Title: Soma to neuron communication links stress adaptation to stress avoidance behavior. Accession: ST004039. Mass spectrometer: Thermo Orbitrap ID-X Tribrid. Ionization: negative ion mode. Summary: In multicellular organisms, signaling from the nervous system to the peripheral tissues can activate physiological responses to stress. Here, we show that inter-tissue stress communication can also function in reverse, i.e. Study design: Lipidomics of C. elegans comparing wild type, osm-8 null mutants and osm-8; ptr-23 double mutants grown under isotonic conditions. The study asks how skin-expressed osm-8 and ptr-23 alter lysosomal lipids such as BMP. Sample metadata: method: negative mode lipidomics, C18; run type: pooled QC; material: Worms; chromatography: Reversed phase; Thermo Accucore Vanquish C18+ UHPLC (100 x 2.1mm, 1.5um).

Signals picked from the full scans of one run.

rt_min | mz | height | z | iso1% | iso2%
18.73 | 533.260 | 5.7e4 | - | - | -
18.73 | 447.260 | 5.5e4 | - | - | -
18.73 | 397.259 | 5.3e4 | - | - | -
18.73 | 519.244 | 5.1e4 | - | - | -
18.73 | 413.254 | 5.0e4 | - | - | -
18.73 | 436.182 | 4.7e4 | - | - | -
18.73 | 421.244 | 4.7e4 | - | - | -
18.73 | 559.276 | 4.7e4 | - | - | -
18.75 | 680.619 | 2.0e5 | - | - | -
18.75 | 299.006 | 8.8e4 | - | - | -
18.75 | 461.202 | 7.9e4 | - | - | -
18.75 | 531.281 | 7.9e4 | - | - | -
18.75 | 988.772 | 7.9e4 | - | - | -
18.75 | 333.192 | 7.7e4 | - | - | -
18.75 | 531.317 | 7.7e4 | - | - | -
18.75 | 330.164 | 5.5e4 | - | - | -
18.75 | 494.224 | 5.3e4 | - | - | -
18.75 | 413.327 | 5.0e4 | - | - | -
18.75 | 403.160 | 4.9e4 | - | - | -
18.78 | 856.632 | 4.1e5 | 1 | 60 | -
18.78 | 814.632 | 3.8e5 | 1 | 45 | 20
18.78 | 838.674 | 3.7e5 | 1 | 56 | -
18.78 | 818.687 | 2.6e5 | - | - | -
18.78 | 759.478 | 2.0e5 | 2 | 76 | -
18.78 | 334.159 | 5.4e4 | - | - | -
18.78 | 297.171 | 5.3e4 | - | - | -
18.78 | 349.186 | 4.8e4 | - | - | -
18.81 | 1028.767 | 3.8e5 | 1 | 68 | -
18.81 | 698.657 | 2.2e5 | - | - | -
18.81 | 721.598 | 1.2e5 | 1 | 49 | -
18.81 | 271.155 | 1.0e5 | - | - | -
18.81 | 1006.782 | 8.6e4 | 1 | 65 | -
18.81 | 461.275 | 7.2e4 | - | - | -
18.81 | 841.651 | 5.4e4 | - | - | -
18.83 | 695.583 | 2.3e5 | 1 | 53 | -
18.83 | 1002.752 | 2.1e5 | 1 | 70 | -
18.86 | 946.755 | 2.1e5 | 1 | 65 | -
18.86 | 648.593 | 1.4e5 | - | - | -
18.86 | 471.260 | 5.4e4 | - | - | -
18.91 | 1030.779 | 1.6e5 | 1 | 63 | -
